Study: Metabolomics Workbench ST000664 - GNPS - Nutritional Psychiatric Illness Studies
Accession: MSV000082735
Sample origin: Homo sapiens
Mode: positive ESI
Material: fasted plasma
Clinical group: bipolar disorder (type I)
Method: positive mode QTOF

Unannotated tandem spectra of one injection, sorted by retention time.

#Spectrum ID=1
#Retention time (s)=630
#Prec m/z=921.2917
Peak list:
612.8851|6
613.8858|25
614.8903|65
615.8964|100
616.8997|83

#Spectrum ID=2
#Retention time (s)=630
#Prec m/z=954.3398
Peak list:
59.0632|6
122.0770|1
341.3073|1
579.5245|2
604.5215|1
605.5335|3
631.5363|1
631.5710|1
653.5424|1
760.5869|6
918.8474|2
918.9063|1
919.8478|1
919.8820|1
936.7912|2
936.8461|1
937.8767|1
954.3353|100

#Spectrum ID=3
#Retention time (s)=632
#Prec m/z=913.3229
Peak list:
264.2673|2
591.5373|5
592.5351|3
607.8522|2
608.8604|27
609.8654|34
610.8710|28
611.8768|18
612.8807|10
613.8896|4
614.6188|2
625.5106|1
894.8623|6
895.8583|5
905.7477|3
913.3181|100

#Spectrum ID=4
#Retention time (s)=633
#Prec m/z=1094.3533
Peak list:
116.9683|4
195.0356|82
196.0389|7
237.0818|17
1028.8624|3
1094.3411|100

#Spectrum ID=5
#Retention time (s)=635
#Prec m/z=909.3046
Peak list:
237.0834|15
265.2576|9
278.2876|9
313.2788|8
549.4646|9
551.5048|58
563.5013|79
565.5178|23
575.5087|20
577.5187|100
578.5179|21
589.5173|51
603.5372|42
604.8157|11
605.8320|33
606.8370|12
606.8601|11
607.8362|26
608.8555|22
609.8510|8
609.8835|20
610.8418|18
610.8822|14
611.8690|17
627.5303|9
629.6418|14
833.7356|8
834.7582|22

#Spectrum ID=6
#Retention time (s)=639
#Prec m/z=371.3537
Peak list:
59.0632|7
116.9687|36
121.0997|4
123.1091|5
134.9804|7
135.1164|11
147.1140|4
148.1216|7
159.0137|5
161.1386|5
162.1366|10
175.1509|6
176.1524|5
184.8576|6
195.0358|100
245.2146|6
268.2627|8
268.9525|15
289.2895|4
295.0006|4
310.9999|13
329.0057|25
353.0356|5

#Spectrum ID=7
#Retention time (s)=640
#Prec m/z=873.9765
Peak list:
252.2692|10
263.2367|8
264.2404|5
337.2797|6
551.5021|4
573.4819|13
574.4858|36
574.5900|46
575.4994|88
576.5042|100
577.5165|49
578.5237|21
599.4966|29
599.5218|7
600.5041|32
600.5229|9
601.5146|51
602.5179|40
602.6262|7
603.5315|5
815.6929|4
838.7281|6
856.7486|36
856.8400|16

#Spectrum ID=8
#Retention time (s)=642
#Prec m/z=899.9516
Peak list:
239.2353|5
252.2686|4
265.2509|7
269.2269|4
313.2708|7
339.2959|5
575.4996|29
577.5150|100
578.5202|25
579.5272|11
579.5463|10
599.4958|14
599.5236|5
600.5038|42
600.5820|7
600.6089|38
601.5228|33
602.5217|39
603.5322|94
604.5350|11
605.5447|5
625.5322|5
626.5267|11
859.7767|5
882.7541|25
882.8528|9

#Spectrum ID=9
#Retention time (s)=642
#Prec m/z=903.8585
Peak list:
578.5215|7
601.5182|20
602.5223|40
603.5331|70
604.5359|100
605.5506|18
606.5526|35
629.5497|5
630.5523|12
886.7919|17

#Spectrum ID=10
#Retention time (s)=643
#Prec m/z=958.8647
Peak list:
100.1136|8
577.5068|1
578.5173|1
603.5364|1
625.5083|2
658.5806|1
701.5292|1
907.7766|11
941.8034|1
941.8433|1
955.7807|1
958.8724|100

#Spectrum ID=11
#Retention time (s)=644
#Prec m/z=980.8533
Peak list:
122.0826|4
184.0723|2
603.5315|2
604.5410|3
605.5342|1
607.5665|1
631.5491|1
632.5616|2
633.5721|1
633.5828|2
652.5271|2
655.5391|1
659.5978|3
679.5501|2
679.5729|3
681.5657|5
681.5960|4
693.2885|1
786.5722|3
786.5997|11
895.7617|1
895.7916|1
898.7720|1
963.7274|1
963.7960|2
963.8289|11
977.6728|1
980.8512|100

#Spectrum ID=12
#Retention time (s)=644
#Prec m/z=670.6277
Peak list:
369.3480|13
370.3536|66
371.3576|100
372.3602|82
373.3652|26
670.6295|63

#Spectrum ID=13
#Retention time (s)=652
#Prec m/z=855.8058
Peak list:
369.3536|3
551.5040|4
552.5075|12
553.5088|20
554.5101|16
577.5129|2
579.5306|3
580.5378|18
581.5382|38
582.5463|28
599.4952|3
855.8055|100

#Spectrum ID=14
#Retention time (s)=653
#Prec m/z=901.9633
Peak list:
578.5210|7
599.5056|5
600.5085|7
601.5186|44
602.5204|100
602.6215|36
603.5327|32
604.5367|48
628.5355|8
884.7722|20
884.8735|17

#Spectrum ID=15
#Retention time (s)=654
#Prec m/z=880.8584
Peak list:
551.5018|13
577.5184|21
578.5215|70
579.5266|97
580.5362|69
581.5402|71
605.5496|18
606.5530|68
607.5569|100

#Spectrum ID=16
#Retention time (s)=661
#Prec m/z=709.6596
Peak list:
59.0630|57
709.6575|100

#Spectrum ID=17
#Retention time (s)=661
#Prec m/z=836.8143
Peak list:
537.5217|51
551.5019|6
563.5380|100
565.5519|7
577.5161|17
591.5674|4
819.7766|13

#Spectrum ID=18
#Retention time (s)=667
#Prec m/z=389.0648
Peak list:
116.9680|27
195.0359|100
371.0540|23
389.0644|8

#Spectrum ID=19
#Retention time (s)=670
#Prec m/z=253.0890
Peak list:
59.0637|46
116.9688|70
134.9789|6
195.0367|100
253.0903|14

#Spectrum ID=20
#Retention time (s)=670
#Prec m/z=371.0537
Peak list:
59.0631|17
95.0825|5
109.1050|4
116.9685|39
129.0565|5
133.1031|4
134.9804|10
135.1177|5
147.1211|4
150.1379|4
162.1361|6
173.1364|6
175.1421|5
178.0301|4
192.8969|5
195.0368|96
232.9872|10
260.2401|6
268.9461|6
293.0026|5
295.0045|4
310.9998|19
311.0140|7
329.0080|21
353.0391|8
371.0562|100

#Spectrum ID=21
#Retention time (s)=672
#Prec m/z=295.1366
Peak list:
116.9684|53
134.9789|6
195.0364|94
237.0835|100
295.1367|4

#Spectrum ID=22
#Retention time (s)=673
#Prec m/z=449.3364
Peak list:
59.0631|98
195.0363|24
196.0378|7
255.0907|4
359.2093|7
449.3369|100

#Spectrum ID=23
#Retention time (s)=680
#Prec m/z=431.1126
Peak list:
116.9681|16
195.0354|72
237.0831|100
431.1107|9

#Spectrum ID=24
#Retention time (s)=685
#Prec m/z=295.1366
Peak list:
116.9689|53
134.9790|6
195.0364|99
237.0833|100
295.1367|4

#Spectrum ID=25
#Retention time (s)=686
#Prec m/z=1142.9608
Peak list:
429.3713|100
445.3661|19
1125.9341|13
1142.9722|19

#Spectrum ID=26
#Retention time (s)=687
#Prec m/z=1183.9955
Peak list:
429.3717|81
445.3668|28
1183.9863|100

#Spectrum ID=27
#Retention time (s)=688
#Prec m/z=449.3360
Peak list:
59.0630|87
195.0347|15
217.0137|4
253.0905|5
255.0976|8
255.1582|4
368.3405|7
391.0702|6
449.3381|100

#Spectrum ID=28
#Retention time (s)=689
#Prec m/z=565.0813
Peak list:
195.0362|29
310.9933|5
329.0082|14
371.0548|100
565.0829|10

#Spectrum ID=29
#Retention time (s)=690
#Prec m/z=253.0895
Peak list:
59.0634|45
116.9686|75
134.9788|6
195.0365|100
253.0895|12

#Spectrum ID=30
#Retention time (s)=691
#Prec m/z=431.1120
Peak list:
116.9683|18
195.0361|69
237.0828|100
431.1125|10

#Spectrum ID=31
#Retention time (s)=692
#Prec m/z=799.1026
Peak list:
217.0183|58
411.0460|100
605.0743|28
799.1046|17

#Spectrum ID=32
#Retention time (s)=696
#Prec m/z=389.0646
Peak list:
116.9685|28
195.0365|100
371.0527|22
389.0646|6

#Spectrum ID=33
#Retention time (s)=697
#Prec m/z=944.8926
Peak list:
573.4952|4
575.5028|3
601.5143|10
603.5347|3
645.6142|48
647.6301|57
671.6353|19
673.6487|11
927.8348|3
927.8742|12
944.8872|100

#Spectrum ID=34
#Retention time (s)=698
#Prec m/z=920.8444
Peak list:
369.3520|7
623.5699|100
647.5788|14
920.8408|79

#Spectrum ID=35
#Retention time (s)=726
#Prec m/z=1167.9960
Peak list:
429.3720|100
445.3668|38
503.4199|5
1167.9940|88

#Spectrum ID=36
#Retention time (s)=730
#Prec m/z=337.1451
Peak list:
59.0632|34
195.0370|6
201.0468|17
276.9539|5
277.0281|5
279.0936|100
337.1446|32

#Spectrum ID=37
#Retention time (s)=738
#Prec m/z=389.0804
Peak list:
116.9685|28
134.9788|4
195.0365|100
371.0544|20

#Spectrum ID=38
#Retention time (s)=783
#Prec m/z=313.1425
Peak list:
59.0637|8
91.0558|86
105.0302|6
149.0239|100
205.0863|25
239.0732|4
269.0349|8
296.1941|5
313.1438|36

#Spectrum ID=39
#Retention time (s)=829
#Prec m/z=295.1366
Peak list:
116.9685|54
134.9791|7
195.0366|98
237.0837|100

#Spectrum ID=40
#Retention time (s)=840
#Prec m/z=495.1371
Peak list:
217.0178|17
239.0009|7
259.0647|100
301.0767|11
301.1410|10
413.2656|11
495.1391|35

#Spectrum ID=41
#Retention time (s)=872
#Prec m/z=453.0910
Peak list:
217.0181|32
259.0650|100
453.0930|29

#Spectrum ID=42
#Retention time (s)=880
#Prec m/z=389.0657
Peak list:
116.9685|29
134.9787|4
195.0363|100
371.0535|20
389.0639|6

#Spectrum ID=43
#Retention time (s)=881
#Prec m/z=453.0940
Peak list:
217.0178|31
259.0648|100
453.0932|32

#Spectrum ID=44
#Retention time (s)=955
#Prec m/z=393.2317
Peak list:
59.0640|27
71.0874|7
116.9679|9
144.0642|13
149.0238|100
150.0258|69
151.0276|33
167.0342|16
195.0340|39
217.0192|62
232.9822|35
253.0931|7
272.9464|20
272.9743|9
281.1676|9
287.8933|13
293.0048|7
315.9257|13
332.9343|9
332.9547|19
333.0158|26
333.0399|19
335.0459|10
335.0621|8
349.0202|11
351.1495|8
374.9547|6
376.2576|40

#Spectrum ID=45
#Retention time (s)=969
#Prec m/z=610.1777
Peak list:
221.0842|9
266.9986|8
281.0519|11
355.0695|53
400.9829|7
415.0306|3
416.2171|3
489.0615|2
549.9689|2
610.1822|100

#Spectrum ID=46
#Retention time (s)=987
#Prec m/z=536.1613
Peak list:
73.0483|3
147.0643|10
149.0479|5
195.0336|5
221.0833|6
265.0204|4
281.0501|76
299.0642|8
326.9644|18
341.0157|10
390.9725|8
415.0342|19
415.9492|5
454.0866|3
475.8861|8
475.9428|6
476.0742|5
503.1088|30
519.1398|20
536.1636|100

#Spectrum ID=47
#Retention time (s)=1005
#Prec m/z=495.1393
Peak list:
217.0164|14
238.9966|7
259.0650|100
301.0744|11
301.1419|6
374.9398|9
374.9914|7
390.9689|8
413.2644|8
435.0265|12
495.1375|36

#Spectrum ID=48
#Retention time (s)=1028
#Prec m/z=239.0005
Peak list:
59.0523|8
77.0401|7
80.9494|10
88.9386|6
105.0344|35
114.9532|4
116.9679|66
117.9720|24
118.9753|4
119.0859|3
134.9785|3
160.9867|9
163.0749|58
178.9667|5
180.9777|16
195.0335|4
196.0395|20
197.0415|60
221.0514|4
238.9996|100

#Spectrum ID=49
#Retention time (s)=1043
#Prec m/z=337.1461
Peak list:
59.0628|31
143.1165|5
195.0369|7
201.0465|19
216.9414|5
232.9794|8
258.9521|10
259.9389|4
276.9510|7
277.0273|14
278.0236|4
279.0935|100
295.9773|5
337.1462|24

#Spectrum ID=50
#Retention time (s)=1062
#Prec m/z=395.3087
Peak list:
59.0628|31
98.9404|5
140.9871|6
146.8734|4
148.8905|5
195.0354|10
201.0445|76
219.0557|8
226.9877|5
232.9819|42
233.9862|7
250.9938|8
265.9938|9
269.0318|8
274.9147|4
274.9498|12
290.9394|6
292.9244|4
293.0041|9
294.0075|6
334.9491|4
334.9825|9
335.0525|39
336.0550|4
350.9831|4
353.0667|5
353.9401|8
395.3075|100

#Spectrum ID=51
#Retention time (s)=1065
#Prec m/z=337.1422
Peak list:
59.0630|31
174.9218|7
201.0458|23
216.9494|18
232.9755|7
254.9770|7
276.9501|6
277.0259|25
279.0930|100
295.0386|7
337.1467|30

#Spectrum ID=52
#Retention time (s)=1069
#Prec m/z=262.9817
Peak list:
82.9995|9
98.9757|7
101.0092|17
101.9513|4
104.9928|69
116.9697|3
143.0188|12
143.0559|17
161.0323|3
161.0649|6
162.0040|4
164.9218|3
180.9793|13
195.0368|8
203.0409|3
203.0751|12
203.1135|10
204.9743|3
220.9696|5
262.9823|100

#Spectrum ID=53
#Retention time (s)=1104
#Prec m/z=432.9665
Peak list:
98.9747|6
214.9515|13
216.9517|6
246.8699|8
256.9659|100
274.9752|12
313.0302|6
314.9947|6
372.8931|5
374.9262|11
388.9039|8
414.9574|79
432.9677|12
